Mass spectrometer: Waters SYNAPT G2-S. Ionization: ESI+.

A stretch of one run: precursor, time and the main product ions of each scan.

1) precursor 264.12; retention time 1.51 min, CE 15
{"ms2": [[90.054, 16], [94.065, 10], [106.064, 11], [114.066, 91], [115.068, 10], [132.066, 51], [132.077, 100], [134.081, 22], [136.077, 11], [146.080, 12], [158.080, 22], [174.076, 14], [200.090, 11], [246.095, 23]]}

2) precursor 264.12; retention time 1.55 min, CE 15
{"ms2": [[97.029, 11], [114.056, 18], [114.066, 78], [132.065, 20], [132.077, 100], [134.081, 16], [140.071, 16], [146.097, 10], [158.082, 24], [164.070, 13], [200.090, 12], [218.102, 23], [246.096, 29], [246.107, 22]]}

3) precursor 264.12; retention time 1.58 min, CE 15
{"ms2": [[85.028, 17], [90.055, 33], [114.067, 83], [132.065, 63], [132.077, 100], [134.082, 14], [144.959, 18], [146.080, 15], [156.066, 15], [174.967, 21], [208.068, 25], [228.092, 17], [246.097, 40], [264.119, 39]]}

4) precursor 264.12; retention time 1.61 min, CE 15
{"ms2": [[90.054, 45], [114.054, 14], [114.066, 54], [122.060, 19], [132.065, 45], [132.077, 100], [132.957, 26], [146.081, 18], [158.080, 29], [167.080, 19], [186.969, 21], [218.101, 19], [236.091, 19], [246.097, 49]]}

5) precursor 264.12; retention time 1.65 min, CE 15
{"ms2": [[90.055, 31], [94.066, 26], [104.069, 23], [114.067, 91], [114.947, 18], [132.065, 32], [132.077, 100], [132.956, 25], [134.080, 42], [170.081, 25], [200.091, 21], [228.087, 31], [246.095, 41], [264.119, 52]]}

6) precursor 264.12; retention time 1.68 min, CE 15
{"ms2": [[90.055, 15], [97.028, 10], [116.070, 35], [128.069, 9], [132.065, 76], [132.074, 11], [132.078, 12], [133.050, 9], [134.080, 100], [135.085, 11], [158.081, 24], [236.089, 10], [246.096, 8], [264.119, 8]]}

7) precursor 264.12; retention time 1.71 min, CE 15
{"ms2": [[57.034, 15], [86.060, 9], [114.067, 14], [115.038, 7], [116.069, 15], [132.065, 63], [132.075, 24], [133.049, 13], [134.081, 100], [135.084, 6], [158.079, 12], [176.092, 7], [230.099, 6], [246.097, 16]]}

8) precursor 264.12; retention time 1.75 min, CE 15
{"ms2": [[90.054, 25], [110.059, 12], [114.066, 19], [116.068, 14], [122.061, 15], [132.065, 100], [132.077, 47], [134.081, 53], [144.080, 17], [152.068, 14], [160.078, 14], [174.968, 16], [230.103, 19], [246.097, 26]]}

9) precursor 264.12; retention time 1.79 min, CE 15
{"ms2": [[90.056, 17], [94.065, 14], [110.059, 14], [114.055, 15], [114.067, 40], [118.064, 11], [132.065, 26], [132.076, 100], [134.097, 11], [144.956, 11], [150.056, 16], [174.075, 15], [174.969, 14], [246.098, 36]]}

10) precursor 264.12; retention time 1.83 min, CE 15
{"ms2": [[86.061, 30], [90.054, 60], [98.059, 30], [114.054, 29], [114.066, 68], [132.065, 79], [132.077, 77], [132.959, 49], [144.958, 33], [146.081, 68], [158.080, 33], [186.967, 40], [228.088, 46], [246.096, 100]]}

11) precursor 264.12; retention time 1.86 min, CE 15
{"ms2": [[90.054, 30], [98.059, 28], [114.055, 41], [114.066, 69], [128.072, 40], [132.065, 75], [132.076, 100], [144.066, 32], [146.082, 27], [156.066, 38], [158.079, 44], [200.091, 98], [218.101, 48], [246.095, 99]]}

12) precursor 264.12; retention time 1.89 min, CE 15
{"ms2": [[68.049, 43], [90.053, 35], [98.060, 60], [114.065, 59], [122.059, 51], [132.066, 45], [132.077, 100], [144.065, 98], [146.080, 58], [150.968, 46], [174.968, 52], [218.101, 48], [246.099, 45], [264.120, 35]]}

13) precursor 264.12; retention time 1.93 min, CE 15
{"ms2": [[68.049, 23], [84.044, 26], [86.058, 21], [100.075, 43], [114.067, 47], [116.070, 31], [128.070, 82], [132.065, 32], [132.076, 39], [144.066, 100], [160.096, 78], [163.086, 36], [174.075, 19], [246.095, 22]]}

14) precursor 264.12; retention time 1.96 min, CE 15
{"ms2": [[56.049, 26], [68.049, 20], [84.043, 33], [100.075, 67], [104.069, 34], [114.066, 28], [116.071, 21], [128.070, 56], [132.076, 38], [144.065, 100], [160.097, 86], [163.086, 35], [174.075, 58], [246.096, 23]]}

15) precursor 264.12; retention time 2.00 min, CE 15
{"ms2": [[68.048, 21], [84.044, 41], [100.075, 31], [104.070, 35], [114.066, 18], [116.070, 22], [128.070, 62], [133.075, 14], [144.065, 100], [146.081, 20], [160.097, 78], [163.086, 79], [174.075, 38], [200.091, 20]]}

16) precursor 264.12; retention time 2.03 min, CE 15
{"ms2": [[84.044, 14], [100.076, 33], [114.056, 17], [114.065, 16], [116.071, 16], [128.071, 28], [132.064, 13], [132.077, 14], [132.957, 21], [133.076, 21], [144.065, 56], [160.097, 68], [163.087, 100], [174.075, 37]]}

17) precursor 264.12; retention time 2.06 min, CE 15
{"ms2": [[88.039, 35], [104.070, 35], [114.066, 65], [116.068, 39], [128.071, 42], [132.076, 34], [132.959, 46], [134.097, 40], [144.065, 100], [160.096, 54], [162.053, 39], [163.086, 98], [174.969, 38], [246.099, 44]]}

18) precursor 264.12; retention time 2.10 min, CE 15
{"ms2": [[114.055, 27], [114.067, 44], [115.040, 27], [126.947, 41], [132.066, 30], [132.076, 44], [132.957, 100], [150.969, 34], [163.084, 56], [174.968, 53], [186.970, 39], [200.091, 51], [246.096, 67], [264.119, 73]]}

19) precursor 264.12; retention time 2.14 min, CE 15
{"ms2": [[68.050, 46], [71.049, 24], [72.937, 29], [114.066, 25], [132.076, 75], [132.958, 62], [144.958, 46], [174.968, 33], [186.969, 25], [204.979, 28], [206.056, 31], [218.103, 32], [228.086, 31], [246.097, 100]]}

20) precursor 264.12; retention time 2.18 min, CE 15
{"ms2": [[111.017, 24], [114.067, 82], [132.076, 50], [132.958, 81], [144.958, 25], [162.968, 20], [170.913, 26], [170.974, 30], [174.969, 54], [184.060, 26], [192.213, 26], [198.967, 20], [246.096, 100], [264.117, 31]]}

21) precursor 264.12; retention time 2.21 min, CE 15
{"ms2": [[71.931, 44], [72.937, 48], [90.948, 51], [114.066, 80], [132.077, 100], [132.958, 64], [150.966, 57], [167.081, 49], [174.077, 53], [174.969, 62], [186.967, 75], [246.092, 81], [246.097, 57], [264.120, 89]]}

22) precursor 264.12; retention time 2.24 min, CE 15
{"ms2": [[69.033, 27], [70.066, 27], [114.065, 81], [132.066, 26], [132.078, 64], [132.958, 82], [135.003, 24], [144.959, 27], [152.070, 24], [156.075, 32], [173.960, 38], [174.968, 47], [198.970, 33], [246.095, 100]]}

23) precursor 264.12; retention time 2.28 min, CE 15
{"ms2": [[87.045, 40], [98.060, 38], [114.947, 37], [122.061, 41], [126.053, 53], [132.064, 56], [132.077, 76], [132.958, 80], [134.973, 39], [148.073, 49], [174.967, 100], [180.103, 40], [200.130, 38], [246.096, 80]]}

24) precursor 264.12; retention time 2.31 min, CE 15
{"ms2": [[114.065, 100], [126.947, 39], [128.070, 31], [132.064, 51], [132.077, 81], [132.959, 95], [144.958, 62], [174.970, 29], [186.969, 58], [218.101, 32], [228.088, 44], [228.095, 35], [234.100, 27], [246.095, 63]]}

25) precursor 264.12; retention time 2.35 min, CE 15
{"ms2": [[90.055, 52], [114.055, 44], [114.067, 100], [132.066, 96], [132.074, 100], [132.956, 36], [134.962, 35], [140.070, 33], [144.957, 51], [174.967, 90], [184.061, 34], [189.095, 35], [246.096, 69], [247.103, 34]]}

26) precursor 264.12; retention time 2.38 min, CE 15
{"ms2": [[85.029, 43], [98.974, 29], [114.054, 42], [114.066, 62], [114.946, 43], [122.098, 32], [132.077, 100], [132.957, 39], [144.957, 74], [174.073, 30], [174.969, 52], [200.126, 30], [246.091, 32], [264.121, 31]]}

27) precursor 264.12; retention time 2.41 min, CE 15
{"ms2": [[90.056, 48], [96.081, 34], [123.055, 63], [132.065, 33], [132.076, 100], [132.959, 55], [138.054, 30], [144.956, 32], [147.051, 32], [162.967, 35], [168.066, 34], [173.965, 34], [174.968, 82], [200.131, 47]]}

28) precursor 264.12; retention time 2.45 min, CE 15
{"ms2": [[90.055, 25], [90.947, 44], [114.054, 25], [132.065, 29], [132.077, 100], [132.959, 30], [134.960, 25], [144.958, 32], [163.086, 25], [174.967, 52], [200.125, 33], [232.067, 24], [236.091, 24], [246.135, 30]]}

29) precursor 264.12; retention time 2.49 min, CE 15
{"ms2": [[90.055, 70], [114.068, 56], [132.075, 83], [134.060, 51], [149.107, 36], [158.080, 38], [165.069, 34], [173.960, 38], [174.965, 71], [174.971, 62], [186.967, 38], [200.126, 100], [204.979, 41], [246.094, 37]]}

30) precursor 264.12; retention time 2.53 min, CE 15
{"ms2": [[114.067, 33], [132.065, 78], [132.077, 100], [146.083, 37], [152.071, 26], [156.065, 25], [156.954, 31], [174.969, 89], [179.017, 26], [191.077, 31], [200.126, 36], [207.074, 33], [228.091, 26], [246.093, 30]]}
